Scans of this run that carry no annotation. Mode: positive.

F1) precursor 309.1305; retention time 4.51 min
92.050 25
95.084 6
108.045 34
123.080 20
154.061 10
155.069 13
156.011 30
156.077 100
161.025 6
173.053 7
181.085 11
189.041 7
205.086 6
218.024 15
245.106 10
249.114 8
251.123 11
307.148 15

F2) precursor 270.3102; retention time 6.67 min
95.082 1
102.126 2
109.099 1
121.099 1
123.078 2
139.003 1
157.015 1
184.201 3
186.217 30
187.219 3
270.311 100

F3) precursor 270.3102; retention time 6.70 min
85.102 1
97.061 1
102.126 2
107.082 1
121.099 1
123.079 3
135.079 1
139.114 1
153.018 1
184.203 3
186.217 31
187.221 3
270.309 100

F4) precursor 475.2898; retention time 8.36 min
123.040 11
123.079 7
137.055 7
181.083 5
193.080 5
195.097 5
197.076 9
207.097 5
209.076 5
251.042 95
252.047 13
271.110 4
307.105 100
308.108 21
363.166 80
364.168 19
419.224 6
473.316 5

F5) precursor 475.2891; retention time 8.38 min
115.074 6
123.040 13
123.080 6
135.114 6
137.054 7
181.079 7
195.099 6
197.073 10
209.075 6
251.043 89
252.046 15
255.115 10
307.105 100
308.106 18
363.167 72
364.170 18
419.227 7
473.307 7

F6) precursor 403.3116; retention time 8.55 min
97.064 17
99.041 7
109.099 12
121.099 10
123.041 22
123.078 10
139.071 7
155.065 6
169.083 7
183.059 10
193.080 7
195.096 7
197.075 10
197.113 8
255.117 18
312.291 7
401.292 8
403.311 100

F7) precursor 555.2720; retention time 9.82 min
123.041 100
123.079 51
137.057 43
163.068 30
181.081 75
197.076 50
209.075 58
223.094 31
235.129 40
237.107 83
251.121 34
253.102 40
255.118 49
267.116 46
295.149 62
309.127 33
551.625 30
552.633 67

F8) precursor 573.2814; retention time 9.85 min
123.041 100
123.078 42
137.056 47
181.082 73
195.097 47
197.076 67
211.091 36
237.106 50
255.118 45
267.119 38
283.112 33
295.145 31
311.144 33
313.159 36
329.152 80
571.301 31
571.458 70
573.279 39

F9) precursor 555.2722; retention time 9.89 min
123.040 100
123.079 49
137.056 56
181.082 66
193.081 42
195.098 56
209.078 39
237.105 60
251.123 34
253.102 41
253.141 30
295.111 51
295.150 42
309.126 30
311.145 38
323.142 30
552.628 70
555.271 30

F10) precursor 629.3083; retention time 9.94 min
123.040 92
123.079 46
137.055 47
181.081 58
195.097 51
197.076 54
209.075 54
211.091 35
237.107 41
251.124 47
255.118 56
295.149 55
311.145 47
313.157 33
323.142 42
329.152 100
341.152 45
385.181 34

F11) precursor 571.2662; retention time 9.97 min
121.061 31
123.041 100
123.079 38
137.056 59
181.081 54
183.060 42
193.081 37
195.098 50
197.077 45
209.075 51
237.108 48
255.119 45
267.117 42
295.148 36
309.127 34
311.143 33
325.155 31
329.153 44

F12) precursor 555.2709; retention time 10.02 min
123.040 100
123.080 29
137.056 37
179.067 35
179.102 26
181.082 52
193.082 32
195.097 37
197.076 29
209.076 41
223.092 44
235.128 32
237.107 42
253.103 26
295.112 34
295.148 32
311.144 35
552.630 76

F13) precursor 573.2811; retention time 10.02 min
123.040 100
123.080 52
137.057 32
139.074 28
179.102 41
181.081 71
193.082 35
195.097 53
197.078 71
209.076 38
223.093 32
237.108 56
255.116 54
295.150 45
311.142 29
313.159 32
329.153 83
571.464 97

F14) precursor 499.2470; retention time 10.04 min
123.041 100
123.079 27
137.056 40
177.087 24
181.082 77
183.062 28
193.082 36
195.098 53
197.076 29
209.077 41
223.092 29
235.130 26
237.107 40
251.123 28
253.103 26
255.120 43
267.119 27
295.149 29

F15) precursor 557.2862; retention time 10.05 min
123.040 100
123.080 39
137.055 40
177.085 42
179.066 32
179.103 34
181.081 66
195.098 63
197.077 60
209.076 52
237.107 75
251.122 41
255.119 52
269.132 32
295.150 37
313.161 42
555.273 45
557.284 33

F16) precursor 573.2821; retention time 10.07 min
123.040 77
123.080 48
137.057 49
181.081 72
183.061 42
195.097 70
197.076 58
209.075 32
237.106 44
251.124 35
253.139 50
255.118 78
267.118 39
269.134 43
313.161 34
329.152 76
571.282 42
571.462 100

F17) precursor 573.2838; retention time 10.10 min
123.040 100
123.079 35
137.056 36
179.065 35
181.081 66
193.081 39
195.097 40
197.077 63
209.077 36
211.089 30
237.111 39
253.138 31
255.116 53
311.144 37
313.159 34
329.154 85
571.465 65
573.282 36

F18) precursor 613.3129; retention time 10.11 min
123.041 100
123.079 40
137.055 38
181.080 72
195.097 48
197.075 39
209.078 51
223.092 32
237.107 44
251.123 34
253.103 29
255.119 50
295.145 39
307.150 30
311.146 60
329.155 68
341.152 42
613.315 33

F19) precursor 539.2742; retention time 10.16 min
95.085 29
97.064 41
123.040 100
123.078 56
123.115 35
137.056 39
181.083 41
193.080 44
195.096 37
209.076 33
223.092 50
237.106 63
267.116 32
282.275 50
291.155 29
293.134 31
295.112 30
295.149 52

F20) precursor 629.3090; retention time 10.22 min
123.040 100
123.080 43
137.056 48
181.083 85
193.081 32
195.099 38
197.078 60
209.076 63
237.108 44
255.120 63
295.149 46
311.143 37
313.161 30
323.143 36
325.160 40
329.154 83
341.156 30
627.491 29

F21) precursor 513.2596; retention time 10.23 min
109.101 41
113.058 29
123.041 100
123.079 68
137.056 55
177.087 29
179.105 33
181.083 41
193.083 39
195.098 43
197.077 44
209.077 73
237.109 58
255.118 55
267.117 75
295.148 29
323.142 28
513.262 35

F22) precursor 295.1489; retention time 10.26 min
97.064 15
109.101 17
111.080 14
121.101 25
123.039 20
123.079 57
135.117 19
137.095 29
179.067 66
195.097 20
221.112 15
223.095 14
235.093 24
237.107 100
238.112 15
293.134 14
293.169 15
295.151 24

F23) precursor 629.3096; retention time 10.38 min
123.041 64
123.079 25
123.117 25
137.056 35
181.083 53
195.098 36
197.076 53
209.077 41
237.109 43
255.118 48
311.144 35
313.157 25
323.145 36
325.158 28
329.154 100
341.154 37
627.323 29
627.525 58

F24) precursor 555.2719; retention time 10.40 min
123.040 100
123.080 38
137.056 44
139.073 38
179.105 39
181.082 84
195.099 42
197.078 43
209.077 55
223.094 32
235.128 36
237.107 56
251.124 47
255.116 41
309.165 32
311.145 42
313.159 36
552.630 87

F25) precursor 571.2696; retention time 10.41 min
123.041 100
123.079 34
137.055 54
179.067 27
181.081 58
183.062 31
195.099 39
197.077 41
209.076 41
223.091 30
237.107 39
255.117 45
267.122 30
295.150 44
323.144 31
325.156 34
329.155 55
569.285 37

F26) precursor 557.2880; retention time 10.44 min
123.041 100
123.079 47
137.058 42
179.067 36
179.104 35
181.081 86
195.098 68
197.078 71
209.077 59
223.095 34
237.108 59
251.125 41
255.117 49
295.150 47
311.145 37
313.158 35
329.152 37
555.271 44

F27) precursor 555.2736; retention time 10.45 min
123.041 91
123.080 68
137.057 46
177.087 34
181.082 86
195.098 65
197.076 37
209.077 73
223.094 36
237.108 47
251.123 35
253.103 37
253.139 37
255.120 44
295.148 38
329.155 41
552.634 100
555.279 38

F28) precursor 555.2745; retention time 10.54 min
123.041 100
123.080 61
137.056 34
181.083 62
193.083 45
195.099 54
197.078 34
209.076 40
223.092 35
235.130 34
237.108 47
251.123 40
267.118 34
279.118 33
295.113 48
295.146 55
552.631 64
553.289 44

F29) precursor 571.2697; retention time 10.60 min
97.064 20
123.041 100
123.081 33
137.094 21
181.082 30
183.061 22
195.098 22
197.075 34
209.078 24
237.110 35
251.123 20
253.104 23
255.118 32
267.118 27
295.148 22
313.158 20
329.154 32
569.289 30

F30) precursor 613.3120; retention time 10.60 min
123.041 86
123.080 53
137.057 49
137.095 30
181.082 54
183.062 38
195.097 72
197.077 39
209.076 35
237.107 62
255.118 55
295.113 32
295.151 69
307.152 33
311.143 47
313.159 38
329.155 100
611.327 35

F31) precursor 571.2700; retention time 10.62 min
123.041 99
123.081 42
137.057 46
179.102 40
181.081 100
183.061 46
193.082 36
195.098 50
197.076 42
209.077 60
223.092 38
237.108 50
255.118 46
267.119 44
295.151 41
311.145 43
329.156 78
569.301 36

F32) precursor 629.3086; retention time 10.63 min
123.040 57
123.079 41
137.056 53
181.081 62
193.082 32
195.098 39
197.077 29
209.076 56
211.093 31
223.091 38
237.109 42
255.118 60
311.148 29
313.160 34
323.144 44
329.154 100
341.155 29
627.523 54

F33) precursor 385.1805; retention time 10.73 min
109.100 16
121.062 26
121.101 18
123.042 47
123.080 34
123.116 21
124.086 22
137.057 24
137.097 25
179.066 17
179.104 16
181.082 33
183.062 66
195.097 18
197.077 16
223.092 20
237.109 31
255.119 100

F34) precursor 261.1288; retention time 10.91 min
95.085 5
109.102 5
115.075 4
119.088 4
123.078 18
137.096 7
147.077 4
177.090 5
259.113 30
261.130 100

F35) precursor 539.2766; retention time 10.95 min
123.041 66
123.080 66
124.086 62
139.073 32
179.068 32
181.083 51
193.082 33
195.098 32
237.110 38
253.102 26
255.119 27
267.120 33
279.120 39
282.277 100
295.111 34
295.148 37
299.308 35
539.275 29

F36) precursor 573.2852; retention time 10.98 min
97.065 35
99.044 16
123.041 51
123.079 35
124.085 21
137.057 32
139.075 24
165.090 17
181.081 27
195.099 32
197.077 24
209.077 16
237.108 23
255.119 40
295.149 22
313.161 21
329.156 40
571.501 100

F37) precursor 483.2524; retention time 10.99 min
97.064 16
121.062 21
123.040 41
123.080 50
124.086 100
137.057 29
137.096 20
177.087 16
179.066 19
181.083 27
195.099 27
197.078 20
209.077 24
223.093 22
237.108 41
255.118 22
481.238 21
483.252 17

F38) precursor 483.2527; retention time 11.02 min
97.065 18
123.042 35
123.080 50
124.086 100
125.091 16
137.057 22
137.098 18
139.074 17
179.104 17
181.082 21
193.082 19
195.097 30
209.076 24
237.108 36
251.122 20
295.148 16
481.239 18
483.252 18

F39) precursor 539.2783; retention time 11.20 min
97.064 36
123.042 30
123.080 46
124.086 59
137.095 25
177.088 24
179.104 19
181.083 37
193.084 26
209.077 29
221.114 20
237.109 32
255.124 20
281.295 23
282.278 100
293.134 20
295.150 26
537.265 24

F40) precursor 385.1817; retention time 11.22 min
97.064 29
121.062 22
123.041 48
123.079 54
124.085 18
135.081 16
137.058 21
137.095 16
177.125 19
179.104 31
181.083 45
183.061 42
195.097 24
197.077 16
225.072 16
237.109 17
253.104 16
255.117 100

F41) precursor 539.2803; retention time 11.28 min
97.064 34
123.041 54
123.081 55
124.086 70
137.095 32
179.104 29
181.082 38
193.083 28
209.076 25
223.094 27
237.106 36
251.123 21
267.117 22
279.120 33
282.279 100
283.279 34
295.149 33
299.304 21

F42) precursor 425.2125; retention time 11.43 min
109.100 16
123.040 34
123.080 42
123.115 20
124.086 100
137.055 21
137.095 30
177.087 26
179.068 24
179.102 24
181.082 29
197.078 22
223.093 24
235.129 27
237.109 48
295.150 21
423.201 19
425.211 16

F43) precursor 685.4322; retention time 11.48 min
123.041 12
123.078 7
124.087 7
137.059 8
181.082 13
183.062 7
193.082 6
197.077 8
223.094 7
237.111 6
255.119 16
295.150 6
329.157 16
341.153 8
367.171 6
385.185 7
387.197 7
685.433 100

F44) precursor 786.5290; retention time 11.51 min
123.041 12
124.086 100
125.091 10
137.057 10
181.080 8
195.098 8
255.120 7
387.195 9
427.225 8
439.195 8
495.262 36
496.265 9
551.328 38
552.331 17
607.390 50
608.393 18
663.451 48
664.456 17

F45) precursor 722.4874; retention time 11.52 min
123.041 6
123.081 7
329.154 8
439.202 15
440.207 5
495.265 99
496.268 28
551.327 100
552.330 42
553.331 8
607.388 92
608.394 36
609.397 7
663.451 59
664.452 26
665.455 5
685.435 34
686.438 11

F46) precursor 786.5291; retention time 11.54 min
123.080 6
124.087 100
125.089 8
181.082 6
209.080 8
255.119 6
295.152 6
385.179 7
439.206 8
483.259 7
495.264 32
496.271 9
551.325 35
552.326 11
607.389 43
608.388 17
663.451 33
664.455 20

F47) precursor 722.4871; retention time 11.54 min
109.100 5
123.079 7
137.056 6
439.200 20
495.264 100
496.269 32
497.270 5
551.326 98
552.329 35
553.334 7
607.389 92
608.392 46
609.398 9
663.450 64
664.454 31
665.457 7
685.432 37
686.435 12

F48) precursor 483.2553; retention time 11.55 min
97.065 23
121.101 15
123.043 25
123.079 41
124.087 100
125.088 13
163.072 16
179.067 14
181.085 24
195.098 21
209.076 20
237.111 20
253.102 17
255.119 14
293.138 14
295.148 14
481.243 13
483.258 16

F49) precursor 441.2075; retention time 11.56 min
121.100 31
123.041 31
123.080 53
124.086 100
125.095 23
137.095 20
139.073 19
165.053 16
169.084 24
179.070 21
179.104 27
181.081 28
195.101 23
209.077 31
235.132 18
237.109 34
251.128 22
267.119 27

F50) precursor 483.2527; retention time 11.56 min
97.065 15
123.040 15
123.080 33
123.116 19
124.086 100
137.097 13
165.053 14
177.090 14
179.103 16
181.081 18
193.081 15
197.079 15
209.078 17
221.114 17
223.095 16
237.109 29
295.152 17
481.280 17

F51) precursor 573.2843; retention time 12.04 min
123.041 96
137.056 39
181.082 100
183.061 23
193.084 30
195.098 41
197.077 63
209.077 38
223.093 30
237.107 35
251.125 23
255.121 49
267.119 22
295.151 25
311.148 43
313.160 31
329.156 73
571.490 23

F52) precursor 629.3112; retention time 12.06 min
123.041 66
137.057 44
181.081 58
183.060 27
195.099 36
197.079 51
209.077 42
223.091 24
251.125 23
255.120 36
267.119 29
295.152 27
311.145 45
313.160 31
323.145 40
329.156 100
341.158 42
369.186 25

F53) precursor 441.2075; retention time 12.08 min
123.041 100
124.086 26
137.057 42
163.073 26
177.087 33
179.066 25
181.085 28
183.062 24
193.081 36
195.098 31
197.078 34
209.077 52
223.093 31
235.130 29
237.108 70
255.119 34
267.117 33
295.151 25

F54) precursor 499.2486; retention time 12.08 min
121.061 36
123.042 100
137.058 38
179.066 25
181.083 73
195.097 40
197.077 47
209.078 35
211.093 28
223.092 35
235.130 26
237.108 67
251.125 34
253.103 26
255.119 37
267.121 34
295.147 35
309.164 25

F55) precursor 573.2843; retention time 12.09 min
123.041 100
137.055 47
177.087 27
181.083 52
183.061 31
193.083 27
195.099 50
197.076 40
237.110 54
253.107 27
253.140 34
255.120 48
295.152 49
313.160 32
325.157 26
329.156 80
571.269 44
573.282 27

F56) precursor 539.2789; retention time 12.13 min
123.042 41
137.057 26
181.082 44
193.085 34
195.099 36
197.079 32
209.078 26
221.114 31
223.095 33
237.109 49
251.125 27
281.134 22
282.280 100
293.135 25
295.112 31
295.151 42
537.271 30
537.297 30

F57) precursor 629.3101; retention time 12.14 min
123.042 77
123.081 24
181.082 43
183.061 28
193.084 25
195.097 32
197.078 47
209.079 50
237.109 24
255.120 38
311.143 34
323.146 31
325.157 28
329.156 100
341.154 24
369.189 28
627.338 25
629.309 24

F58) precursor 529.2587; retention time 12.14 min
123.042 100
137.058 42
177.089 22
179.067 26
181.082 47
183.062 24
193.084 25
195.099 33
197.078 36
209.077 84
223.092 38
237.109 32
251.124 20
255.120 25
267.121 42
281.136 25
283.116 25
329.155 30

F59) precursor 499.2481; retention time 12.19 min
123.041 100
137.057 42
165.052 25
181.082 62
193.084 28
195.097 39
197.078 43
209.077 39
211.092 24
223.092 48
235.129 39
237.109 65
255.119 69
267.120 33
295.152 36
369.185 34
497.259 30
499.246 26

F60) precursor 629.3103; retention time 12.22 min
123.041 58
137.057 36
181.083 66
183.062 42
195.099 35
197.077 35
209.078 53
237.109 29
253.104 32
255.117 72
267.121 39
313.158 35
323.144 31
325.159 33
329.155 100
341.158 41
369.187 28
629.311 36

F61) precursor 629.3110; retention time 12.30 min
123.041 68
137.056 30
181.083 38
183.063 44
193.083 25
197.077 65
209.080 28
223.095 25
237.111 33
251.124 24
255.120 61
295.148 28
311.144 31
313.160 25
323.144 29
325.161 27
329.156 100
341.154 28

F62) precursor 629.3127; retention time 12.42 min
123.042 64
137.057 36
138.062 24
181.082 41
183.063 27
193.083 23
195.099 37
197.079 48
209.079 41
237.108 30
251.125 28
255.122 30
311.147 40
313.159 40
323.146 28
325.159 28
329.156 100
341.158 39

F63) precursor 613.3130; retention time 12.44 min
123.041 100
137.057 50
181.082 92
193.083 44
195.098 46
197.077 42
209.079 59
223.094 52
237.107 41
255.118 59
267.118 39
295.152 63
309.166 36
311.146 39
313.163 57
329.156 82
341.155 35
367.172 36

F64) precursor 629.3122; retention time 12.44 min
123.040 49
137.057 35
181.084 45
183.062 25
193.081 24
195.099 31
197.078 46
209.077 38
237.109 24
251.124 26
253.105 22
255.118 44
311.144 25
313.161 25
323.145 26
325.164 25
329.155 100
341.157 33

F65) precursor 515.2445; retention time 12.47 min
123.041 100
137.056 50
179.067 27
179.103 24
181.083 47
193.084 25
195.100 49
197.077 53
209.078 51
223.095 31
237.108 45
253.105 26
253.140 23
255.119 50
267.120 38
283.116 38
325.161 41
513.261 29

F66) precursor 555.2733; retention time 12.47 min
123.041 100
137.058 45
177.088 31
179.068 35
181.083 84
193.082 49
195.099 65
197.077 36
223.092 42
235.129 43
237.110 75
251.126 42
253.104 36
293.133 33
295.151 41
311.146 36
552.632 78
555.273 46

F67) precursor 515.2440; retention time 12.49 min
123.042 100
137.057 65
165.050 34
177.090 27
181.083 74
183.063 39
193.081 37
195.097 35
197.079 71
209.077 60
223.094 45
237.109 57
251.125 31
255.121 81
267.119 54
295.151 31
513.263 41
515.251 27

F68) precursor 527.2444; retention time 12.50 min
123.042 100
137.055 43
165.051 26
177.089 38
181.082 53
193.083 27
195.099 39
207.099 27
209.079 77
223.094 56
235.131 32
237.109 53
265.102 29
267.120 51
281.133 29
283.113 27
295.150 46
525.265 29

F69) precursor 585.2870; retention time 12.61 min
123.042 73
137.057 56
181.084 60
193.083 32
195.100 41
197.078 50
209.077 56
223.094 31
237.107 62
253.141 29
255.119 63
267.118 34
279.121 34
283.116 35
295.152 45
323.145 39
329.157 100
341.159 43

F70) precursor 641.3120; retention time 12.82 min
123.041 100
137.057 54
193.084 39
195.100 62
197.079 60
209.079 72
211.095 35
221.115 34
237.110 61
255.119 56
267.123 39
295.152 45
311.144 47
325.161 43
329.156 84
339.140 35
341.156 41
385.182 43

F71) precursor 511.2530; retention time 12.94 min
123.041 100
137.059 36
181.084 42
193.084 45
195.098 28
197.080 30
209.079 87
235.132 27
237.111 49
251.125 44
253.140 28
255.117 37
265.104 35
267.120 42
295.152 29
323.147 28
509.263 44
511.258 41

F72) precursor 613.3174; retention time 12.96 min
123.042 100
137.058 45
179.070 28
181.085 40
183.063 31
195.100 36
197.079 47
209.077 40
223.095 38
237.109 42
251.127 30
295.151 29
309.131 30
311.148 40
313.163 47
329.157 82
341.158 34
613.325 31

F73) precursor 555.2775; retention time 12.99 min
123.042 100
137.058 44
181.084 68
193.085 46
195.099 57
197.078 44
209.079 51
223.096 39
235.131 36
237.110 65
251.125 39
255.121 38
267.123 37
295.117 32
295.149 31
552.634 65
553.289 36
555.286 36

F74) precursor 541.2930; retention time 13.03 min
123.042 95
137.057 34
181.084 100
193.084 46
195.100 48
197.079 41
209.078 71
223.095 54
235.132 36
237.111 59
251.126 39
253.103 37
253.140 38
267.120 54
293.139 37
295.152 67
539.280 32
541.296 41

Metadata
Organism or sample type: Homo sapiens
Mass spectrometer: maXis
Extract: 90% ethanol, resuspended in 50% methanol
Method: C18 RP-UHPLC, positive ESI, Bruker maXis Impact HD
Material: feces (swab extract)
Title: feeding study
